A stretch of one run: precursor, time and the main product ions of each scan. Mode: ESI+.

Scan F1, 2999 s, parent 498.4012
x: [337.213, 391.745, 392.246, 401.263, 454.349, 480.987, 481.132, 481.305, 482.061, 482.110]
i: [13, 40, 9, 8, 23, 18, 100, 24, 11, 18]

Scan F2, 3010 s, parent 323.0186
x: [175.002, 223.039, 251.034, 295.024, 304.024, 305.028, 323.019]
i: [1, 2, 13, 17, 100, 18, 28]

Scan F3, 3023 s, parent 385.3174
x: [175.003, 277.003, 314.082, 334.728, 350.066, 353.208, 357.059, 367.092, 367.222, 368.077]
i: [10, 4, 4, 9, 9, 10, 8, 7, 4, 100]

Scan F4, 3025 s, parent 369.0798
x: [210.149, 227.176, 228.159, 242.175, 337.212, 350.066, 351.069]
i: [21, 5, 7, 8, 100, 5, 16]

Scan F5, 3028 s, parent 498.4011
x: [249.992, 290.953, 337.212, 391.744, 453.344, 470.372, 480.127, 480.343, 481.100, 481.337]
i: [5, 5, 5, 7, 74, 5, 100, 6, 9, 17]

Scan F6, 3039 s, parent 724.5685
x: [505.103, 506.107, 523.114, 524.117, 616.172, 630.986, 631.152, 679.411, 706.106, 706.204]
i: [16, 34, 37, 100, 7, 5, 4, 8, 5, 5]

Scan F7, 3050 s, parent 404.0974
x: [120.024, 338.216, 339.218, 340.221, 369.239, 370.242, 371.245, 372.247, 386.066, 386.263]
i: [6, 8, 8, 13, 3, 16, 51, 100, 8, 6]

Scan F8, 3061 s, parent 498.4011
x: [337.213, 355.225, 382.236, 391.745, 463.293, 480.987, 481.112, 481.131, 481.304, 482.344]
i: [30, 15, 25, 36, 22, 15, 31, 34, 100, 15]

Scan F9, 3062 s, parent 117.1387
x: [53.823, 56.190, 63.609, 70.240, 82.540, 86.691, 96.793, 99.335, 100.112, 101.557]
i: [5, 6, 6, 5, 6, 5, 5, 5, 100, 11]

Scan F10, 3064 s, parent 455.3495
x: [209.165, 210.168, 226.191, 227.195, 336.228, 337.232, 418.326, 436.336, 437.339, 455.349]
i: [17, 16, 5, 6, 6, 18, 6, 100, 17, 10]

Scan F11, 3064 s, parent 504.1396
x: [395.066, 411.061, 411.097, 431.103, 459.138, 459.280, 475.092, 485.076, 485.124, 486.082]
i: [12, 12, 19, 11, 100, 16, 13, 62, 9, 32]

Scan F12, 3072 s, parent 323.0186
x: [251.034, 295.024, 304.024, 305.028, 323.019]
i: [10, 12, 100, 24, 12]

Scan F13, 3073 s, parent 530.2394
x: [313.200, 340.223, 355.246, 368.291, 383.314, 398.301, 426.320, 454.315, 484.325, 485.297]
i: [18, 12, 22, 17, 13, 13, 18, 100, 37, 10]

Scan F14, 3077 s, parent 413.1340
x: [175.003, 305.116, 306.076, 341.092, 342.077, 385.166, 386.067, 395.066, 396.068, 396.128]
i: [11, 12, 8, 7, 6, 8, 22, 100, 68, 13]

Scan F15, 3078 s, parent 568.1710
x: [201.102, 343.306, 350.066, 351.069, 368.076, 369.080, 453.343, 506.106, 524.116, 551.164]
i: [26, 38, 53, 57, 92, 100, 34, 60, 66, 92]

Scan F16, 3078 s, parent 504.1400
x: [384.050, 398.064, 411.060, 411.097, 412.045, 412.099, 459.281, 476.121, 486.083, 487.092]
i: [16, 1, 2, 8, 100, 1, 3, 2, 7, 82]

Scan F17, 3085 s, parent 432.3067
x: [210.950, 267.123, 320.919, 322.916, 386.087, 387.090, 387.175, 387.195, 396.051, 414.080]
i: [3, 8, 8, 5, 4, 28, 13, 34, 8, 100]

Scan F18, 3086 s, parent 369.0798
x: [210.149, 227.175, 228.159, 242.175, 337.212, 350.066, 351.069]
i: [12, 4, 5, 6, 100, 52, 21]

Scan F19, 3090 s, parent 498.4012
x: [337.213, 405.081, 452.032, 453.346, 470.042, 480.130, 480.320, 480.358, 481.105, 481.341]
i: [5, 6, 5, 37, 15, 100, 5, 7, 12, 12]

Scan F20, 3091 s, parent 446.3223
x: [120.024, 353.187, 382.198, 391.144, 414.224, 428.041, 428.094, 429.070, 429.268, 430.089]
i: [11, 32, 33, 27, 100, 58, 15, 64, 12, 38]

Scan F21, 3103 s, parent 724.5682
x: [505.102, 506.107, 523.113, 524.117, 616.169, 650.900, 651.403, 679.412, 706.456, 714.991]
i: [22, 28, 48, 100, 9, 12, 12, 19, 11, 10]

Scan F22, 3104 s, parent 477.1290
x: [175.003, 302.105, 368.076, 384.050, 405.087, 405.124, 442.075, 450.061, 459.098, 460.085]
i: [22, 31, 17, 98, 10, 13, 82, 16, 48, 100]

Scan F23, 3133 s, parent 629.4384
x: [337.213, 338.216, 369.239, 370.242, 468.364, 469.346, 596.410, 597.413, 610.426, 611.429]
i: [18, 23, 22, 35, 16, 25, 100, 36, 44, 17]

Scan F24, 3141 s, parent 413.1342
x: [175.003, 305.116, 337.212, 342.076, 369.238, 382.234, 386.066, 395.066, 396.052, 396.128]
i: [15, 12, 11, 14, 18, 13, 42, 100, 77, 24]

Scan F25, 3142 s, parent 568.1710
x: [343.307, 350.066, 351.069, 368.077, 369.080, 453.344, 506.106, 524.117, 550.431, 551.165]
i: [51, 42, 57, 74, 100, 39, 54, 82, 31, 90]

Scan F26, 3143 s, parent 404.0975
x: [120.024, 338.216, 339.218, 340.221, 370.242, 371.244, 372.247, 386.066, 386.267, 386.276]
i: [4, 6, 11, 17, 14, 53, 100, 9, 5, 5]

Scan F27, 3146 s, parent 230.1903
x: [173.120, 186.046, 212.165, 230.190]
i: [13, 2, 89, 100]

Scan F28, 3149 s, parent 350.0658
x: [304.024, 322.035, 323.038, 340.045, 350.066]
i: [14, 100, 2, 2, 2]

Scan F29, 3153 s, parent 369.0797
x: [210.149, 227.176, 228.159, 242.175, 322.035, 337.212, 350.066, 351.069, 359.215]
i: [4, 1, 2, 2, 2, 40, 100, 51, 2]

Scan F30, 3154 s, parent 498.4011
x: [226.130, 347.867, 391.746, 410.312, 453.346, 470.044, 480.129, 480.357, 481.106, 481.342]
i: [6, 6, 16, 7, 100, 12, 51, 13, 18, 16]

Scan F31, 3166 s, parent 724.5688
x: [505.105, 506.108, 523.114, 524.117, 616.171, 661.108, 679.115, 679.412, 706.197, 706.450]
i: [14, 32, 40, 100, 19, 6, 8, 18, 8, 6]

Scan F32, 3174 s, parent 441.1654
x: [202.050, 367.071, 394.082, 395.066, 412.093, 413.077, 413.107, 413.118, 422.113, 423.098]
i: [6, 2, 1, 20, 11, 100, 2, 2, 8, 2]

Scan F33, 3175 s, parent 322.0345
x: [175.002, 304.024, 322.035]
i: [1, 100, 16]

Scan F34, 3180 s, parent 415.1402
x: [175.003, 259.202, 306.076, 369.238, 383.218, 383.254, 386.070, 387.115, 396.069, 397.071]
i: [9, 27, 16, 9, 40, 53, 12, 8, 100, 32]

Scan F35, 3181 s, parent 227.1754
x: [58.064, 97.860, 100.112, 101.115, 120.024, 143.123, 153.015, 164.145, 200.071, 210.168]
i: [3, 2, 5, 3, 13, 3, 3, 6, 6, 100]

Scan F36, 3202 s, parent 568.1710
x: [343.307, 350.066, 351.069, 368.077, 369.080, 453.344, 506.107, 524.117, 551.009, 551.164]
i: [33, 46, 59, 78, 100, 39, 60, 88, 35, 84]

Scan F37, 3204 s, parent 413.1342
x: [305.116, 306.076, 306.100, 321.087, 385.054, 386.052, 386.071, 395.066, 396.069, 396.128]
i: [8, 10, 9, 7, 17, 8, 7, 100, 60, 16]

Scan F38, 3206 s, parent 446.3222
x: [353.188, 354.191, 391.104, 391.144, 401.769, 403.128, 429.049, 429.110, 429.286, 430.052]
i: [44, 5, 6, 53, 5, 7, 100, 8, 17, 19]

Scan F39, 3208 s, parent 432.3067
x: [267.123, 320.920, 322.916, 387.090, 387.179, 387.195, 396.051, 414.080, 414.149, 415.059]
i: [6, 7, 5, 22, 15, 43, 4, 100, 4, 3]

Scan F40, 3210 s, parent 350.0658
x: [304.024, 322.034, 340.045, 350.066]
i: [15, 100, 2, 8]

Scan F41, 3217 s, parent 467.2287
x: [336.228, 337.212, 354.239, 374.983, 421.996, 423.064, 439.056, 449.077, 449.312, 449.348]
i: [6, 18, 18, 6, 21, 26, 7, 15, 100, 11]

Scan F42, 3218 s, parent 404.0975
x: [338.216, 339.219, 340.221, 370.242, 371.245, 372.247, 375.990, 386.071, 386.079, 386.101]
i: [7, 12, 15, 17, 77, 100, 14, 9, 9, 7]

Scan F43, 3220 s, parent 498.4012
x: [241.886, 312.779, 373.361, 391.742, 453.344, 470.042, 480.128, 480.353, 481.103, 481.339]
i: [3, 3, 3, 4, 100, 6, 23, 5, 7, 12]

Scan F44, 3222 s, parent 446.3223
x: [353.188, 391.143, 398.238, 414.081, 414.224, 428.040, 428.094, 429.051, 429.068, 430.090]
i: [19, 17, 5, 9, 100, 34, 10, 21, 20, 5]

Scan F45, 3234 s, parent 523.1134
x: [412.045, 430.056, 455.350, 477.072, 487.092, 495.082, 496.085, 505.103, 505.402, 506.106]
i: [5, 5, 3, 2, 3, 6, 2, 100, 14, 37]

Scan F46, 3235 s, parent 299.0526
x: [160.973, 176.039, 178.036, 186.989, 201.990, 202.984, 213.005, 256.012, 257.006, 289.079]
i: [29, 10, 10, 6, 10, 68, 7, 17, 100, 17]

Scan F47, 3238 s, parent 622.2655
x: [377.113, 422.169, 532.150, 533.040, 577.032, 577.140, 577.208, 578.100, 595.042, 605.100]
i: [4, 5, 20, 3, 38, 2, 100, 12, 2, 3]

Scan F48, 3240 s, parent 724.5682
x: [320.793, 342.384, 505.104, 506.106, 523.115, 524.117, 552.535, 679.411, 706.205, 706.443]
i: [6, 6, 17, 37, 47, 100, 6, 15, 8, 9]

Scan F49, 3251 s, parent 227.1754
x: [87.049, 100.112, 103.921, 120.023, 123.122, 164.089, 173.120, 186.128, 210.148, 210.168]
i: [3, 5, 3, 6, 3, 3, 7, 13, 4, 100]

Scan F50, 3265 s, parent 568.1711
x: [201.102, 343.307, 350.066, 351.070, 368.077, 369.080, 453.344, 506.107, 524.117, 551.165]
i: [24, 31, 40, 56, 73, 100, 25, 57, 58, 75]

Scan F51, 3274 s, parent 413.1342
x: [175.003, 306.076, 324.085, 341.093, 369.078, 395.067, 396.070, 396.128, 397.072, 413.131]
i: [8, 27, 8, 8, 8, 88, 100, 41, 9, 10]

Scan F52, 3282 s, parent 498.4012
x: [168.918, 287.132, 299.043, 379.282, 391.745, 453.345, 480.130, 480.357, 481.105, 481.341]
i: [7, 6, 7, 7, 8, 100, 50, 6, 19, 26]

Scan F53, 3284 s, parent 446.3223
x: [156.138, 174.149, 313.143, 391.144, 398.241, 414.080, 414.225, 428.096, 428.243, 429.071]
i: [14, 100, 17, 22, 20, 13, 13, 19, 32, 21]

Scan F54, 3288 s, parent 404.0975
x: [338.215, 339.218, 340.221, 369.238, 370.241, 371.245, 372.247, 385.262, 386.066, 386.263]
i: [5, 12, 14, 5, 19, 72, 100, 5, 31, 5]

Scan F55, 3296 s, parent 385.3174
x: [175.003, 202.050, 275.965, 313.098, 334.728, 350.065, 353.207, 357.059, 367.092, 368.077]
i: [9, 4, 4, 3, 6, 8, 7, 7, 10, 100]

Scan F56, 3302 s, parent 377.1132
x: [303.040, 321.051, 331.071, 349.082, 377.113]
i: [3, 15, 20, 100, 2]

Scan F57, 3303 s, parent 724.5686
x: [292.129, 505.104, 506.107, 523.114, 524.117, 562.125, 650.903, 661.107, 679.121, 679.410]
i: [6, 15, 41, 46, 100, 20, 9, 7, 7, 31]

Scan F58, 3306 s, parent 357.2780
x: [265.061, 299.757, 322.034, 323.040, 339.062, 339.217, 340.046, 340.109, 347.788, 348.290]
i: [18, 13, 100, 11, 38, 26, 20, 22, 67, 15]

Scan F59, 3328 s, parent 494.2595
x: [155.070, 191.092, 241.107, 259.118, 277.129, 345.155, 363.165, 364.169, 431.192, 449.202]
i: [17, 8, 9, 54, 39, 64, 100, 6, 31, 55]

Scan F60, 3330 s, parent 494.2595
x: [259.118, 260.121, 278.132, 346.158, 363.165, 364.168, 432.195, 450.205, 477.072, 477.108]
i: [14, 13, 11, 32, 24, 65, 21, 49, 13, 100]

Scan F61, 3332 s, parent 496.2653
x: [279.133, 346.158, 347.160, 363.165, 364.168, 365.170, 433.197, 451.208, 468.035, 478.112]
i: [20, 17, 51, 21, 36, 100, 33, 77, 66, 83]

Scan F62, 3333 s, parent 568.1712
x: [201.102, 343.307, 350.066, 351.069, 368.076, 369.080, 453.344, 506.107, 524.117, 551.164]
i: [29, 49, 41, 52, 71, 100, 39, 52, 70, 75]

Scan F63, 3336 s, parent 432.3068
x: [267.123, 320.920, 322.916, 386.087, 387.091, 387.174, 387.195, 396.053, 414.080, 418.086]
i: [16, 7, 4, 5, 42, 27, 100, 4, 30, 4]

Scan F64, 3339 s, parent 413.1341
x: [306.076, 324.086, 342.096, 368.076, 369.080, 378.116, 395.066, 396.069, 396.127, 397.072]
i: [22, 6, 6, 11, 75, 11, 22, 100, 92, 16]

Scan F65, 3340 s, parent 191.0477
x: [62.052, 116.987, 129.959, 136.006, 144.982, 145.027, 145.990, 163.050, 165.815, 175.049]
i: [4, 4, 6, 6, 11, 9, 100, 6, 4, 27]

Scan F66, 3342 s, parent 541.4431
x: [201.102, 314.281, 343.308, 453.346, 469.081, 496.124, 513.070, 522.441, 523.114, 524.118]
i: [100, 2, 4, 4, 3, 13, 4, 3, 95, 6]

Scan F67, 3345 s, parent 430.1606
x: [311.196, 322.036, 384.051, 385.103, 385.243, 402.061, 403.064, 412.046, 413.053, 413.074]
i: [14, 15, 16, 100, 20, 82, 16, 49, 15, 20]

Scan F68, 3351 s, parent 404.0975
x: [285.206, 338.215, 339.219, 340.222, 359.059, 369.238, 370.242, 371.244, 372.247, 386.086]
i: [85, 6, 11, 12, 4, 7, 25, 99, 100, 9]

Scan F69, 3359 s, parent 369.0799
x: [210.149, 227.175, 228.160, 242.175, 322.035, 323.038, 337.212, 350.066, 351.069]
i: [5, 2, 2, 3, 2, 1, 56, 100, 49]

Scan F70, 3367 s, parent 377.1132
x: [303.040, 321.051, 331.071, 349.082, 377.113]
i: [3, 14, 19, 100, 1]

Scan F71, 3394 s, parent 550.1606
x: [201.102, 350.066, 504.117, 505.103, 505.159, 505.223, 522.129, 531.139, 532.151, 550.154]
i: [100, 4, 1, 9, 3, 4, 2, 4, 30, 2]

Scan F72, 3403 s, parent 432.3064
x: [249.113, 267.123, 320.919, 369.168, 387.090, 387.175, 387.195, 396.050, 414.080, 414.144]
i: [3, 14, 5, 2, 25, 34, 100, 3, 26, 2]

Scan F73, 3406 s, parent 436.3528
x: [209.165, 210.149, 210.168, 226.191, 227.195, 335.244, 336.228, 337.232, 417.322, 418.326]
i: [24, 17, 6, 50, 15, 5, 100, 53, 34, 24]

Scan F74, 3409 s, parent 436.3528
x: [209.165, 210.168, 211.152, 226.191, 227.195, 336.228, 337.232, 338.234, 418.325, 419.328]
i: [21, 18, 14, 46, 38, 59, 100, 67, 34, 31]

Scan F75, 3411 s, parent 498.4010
x: [179.077, 216.159, 234.019, 346.653, 453.347, 480.130, 480.355, 481.104, 481.341, 483.753]
i: [7, 6, 7, 6, 100, 11, 7, 9, 10, 7]

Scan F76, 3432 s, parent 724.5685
x: [350.066, 505.103, 506.106, 523.113, 524.117, 616.171, 679.413, 706.157, 707.086, 720.000]
i: [20, 29, 51, 65, 100, 10, 17, 11, 9, 10]

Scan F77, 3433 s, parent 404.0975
x: [339.218, 340.221, 369.239, 370.242, 371.245, 372.247, 376.296, 386.085, 386.181, 388.116]
i: [14, 13, 8, 14, 100, 87, 39, 7, 16, 8]

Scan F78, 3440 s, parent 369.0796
x: [210.149, 227.175, 228.160, 242.175, 322.035, 323.038, 337.212, 350.066, 351.069]
i: [6, 2, 2, 3, 2, 1, 57, 100, 53]

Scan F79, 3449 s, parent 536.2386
x: [251.105, 325.141, 343.108, 361.118, 417.144, 435.155, 491.181, 517.067, 518.070, 519.074]
i: [21, 22, 7, 9, 11, 10, 55, 100, 58, 9]

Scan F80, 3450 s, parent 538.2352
x: [251.105, 253.102, 325.141, 327.138, 363.114, 419.141, 437.152, 493.178, 519.072, 520.113]
i: [19, 18, 23, 19, 16, 22, 16, 100, 13, 12]

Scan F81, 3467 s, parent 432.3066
x: [249.112, 267.123, 320.919, 369.169, 386.088, 387.090, 387.175, 387.195, 414.080, 418.088]
i: [2, 13, 2, 3, 3, 22, 33, 100, 31, 2]

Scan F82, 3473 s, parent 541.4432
x: [201.103, 343.306, 453.343, 469.081, 496.123, 497.077, 513.070, 514.078, 522.436, 523.114]
i: [100, 4, 5, 3, 16, 4, 9, 5, 4, 55]

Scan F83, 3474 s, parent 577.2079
x: [377.114, 489.200, 523.113, 532.086, 532.151, 533.042, 534.323, 559.102, 559.139, 560.126]
i: [20, 5, 6, 9, 100, 27, 5, 30, 68, 9]

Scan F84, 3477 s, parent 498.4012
x: [249.081, 267.882, 381.265, 384.727, 439.275, 453.346, 480.130, 480.298, 481.343, 487.228]
i: [6, 6, 8, 7, 6, 100, 17, 14, 9, 6]

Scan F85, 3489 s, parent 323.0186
x: [213.054, 214.074, 223.039, 251.034, 295.024, 304.024, 305.028, 306.076, 323.019]
i: [1, 1, 1, 9, 12, 100, 25, 1, 10]

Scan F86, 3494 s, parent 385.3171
x: [175.003, 202.050, 277.003, 324.326, 350.066, 353.207, 357.059, 367.092, 368.077, 372.074]
i: [7, 5, 8, 6, 6, 6, 13, 13, 100, 17]

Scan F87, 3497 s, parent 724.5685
x: [505.102, 506.106, 523.114, 524.117, 679.411, 689.076, 698.121, 706.148, 708.100, 720.003]
i: [15, 33, 41, 100, 13, 5, 5, 6, 4, 5]

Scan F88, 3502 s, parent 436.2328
x: [209.165, 210.149, 226.191, 228.159, 309.254, 335.244, 336.228, 337.232, 417.322, 418.326]
i: [25, 16, 47, 5, 3, 6, 100, 6, 40, 3]

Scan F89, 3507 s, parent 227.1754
x: [63.905, 120.024, 136.005, 163.886, 164.146, 165.850, 198.765, 200.071, 210.168, 218.181]
i: [3, 21, 3, 3, 9, 2, 3, 5, 100, 3]

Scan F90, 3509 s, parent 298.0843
x: [93.057, 108.044, 120.024, 175.003, 198.149, 210.149, 211.152, 284.087, 288.071, 289.079]
i: [5, 10, 4, 7, 18, 83, 13, 7, 8, 100]

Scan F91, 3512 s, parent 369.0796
x: [322.035, 323.038, 324.326, 337.212, 341.092, 350.066, 351.069, 359.215, 359.716, 360.212]
i: [2, 1, 1, 10, 3, 100, 70, 5, 2, 1]

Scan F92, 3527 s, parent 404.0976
x: [338.216, 339.219, 340.221, 370.241, 371.245, 372.247, 373.091, 386.071, 388.115, 389.119]
i: [10, 9, 16, 18, 89, 100, 12, 9, 21, 7]

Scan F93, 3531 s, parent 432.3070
x: [249.112, 267.123, 320.919, 372.311, 386.087, 387.090, 387.174, 387.195, 414.080, 418.087]
i: [3, 16, 4, 4, 3, 19, 30, 100, 67, 5]

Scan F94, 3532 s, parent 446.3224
x: [353.187, 354.915, 391.109, 391.143, 402.180, 411.293, 419.956, 428.300, 429.070, 429.304]
i: [15, 7, 7, 16, 7, 7, 9, 34, 30, 100]

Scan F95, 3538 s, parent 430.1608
x: [311.294, 342.018, 385.103, 385.242, 402.062, 403.108, 411.061, 412.047, 412.131, 413.051]
i: [57, 23, 93, 28, 100, 26, 61, 79, 25, 29]

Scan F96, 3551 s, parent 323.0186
x: [175.002, 223.039, 251.034, 295.024, 304.024, 305.028, 323.019]
i: [1, 2, 14, 18, 100, 21, 24]

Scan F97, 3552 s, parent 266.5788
x: [149.133, 179.047, 184.170, 187.958, 244.060, 245.058, 248.201, 252.057, 253.065, 262.070]
i: [7, 5, 11, 2, 51, 20, 3, 3, 100, 3]

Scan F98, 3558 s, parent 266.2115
x: [149.133, 179.047, 184.169, 187.958, 238.050, 244.059, 245.058, 248.201, 253.065, 262.070]
i: [7, 3, 16, 3, 4, 41, 19, 5, 100, 4]

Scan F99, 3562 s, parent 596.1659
x: [487.092, 502.104, 503.081, 503.110, 506.107, 517.027, 551.165, 569.097, 577.151, 578.161]
i: [18, 100, 30, 73, 31, 39, 86, 55, 71, 33]

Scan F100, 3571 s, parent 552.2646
x: [326.282, 343.308, 435.335, 449.203, 453.346, 525.073, 534.101, 534.162, 534.439, 535.241]
i: [19, 26, 20, 28, 26, 21, 82, 19, 40, 100]

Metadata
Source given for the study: environmental samples
Mass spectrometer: LTQ Orbitrap Velos Pro
Study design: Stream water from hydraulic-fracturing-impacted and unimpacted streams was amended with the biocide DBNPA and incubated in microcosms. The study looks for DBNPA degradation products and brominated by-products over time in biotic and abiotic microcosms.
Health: hydraulic fracturing unimpacted
Setting: East Elk stream
Time: day 7
Microcosm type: biotic
Treatment: DBNPA biocide
Material: stream water
Study: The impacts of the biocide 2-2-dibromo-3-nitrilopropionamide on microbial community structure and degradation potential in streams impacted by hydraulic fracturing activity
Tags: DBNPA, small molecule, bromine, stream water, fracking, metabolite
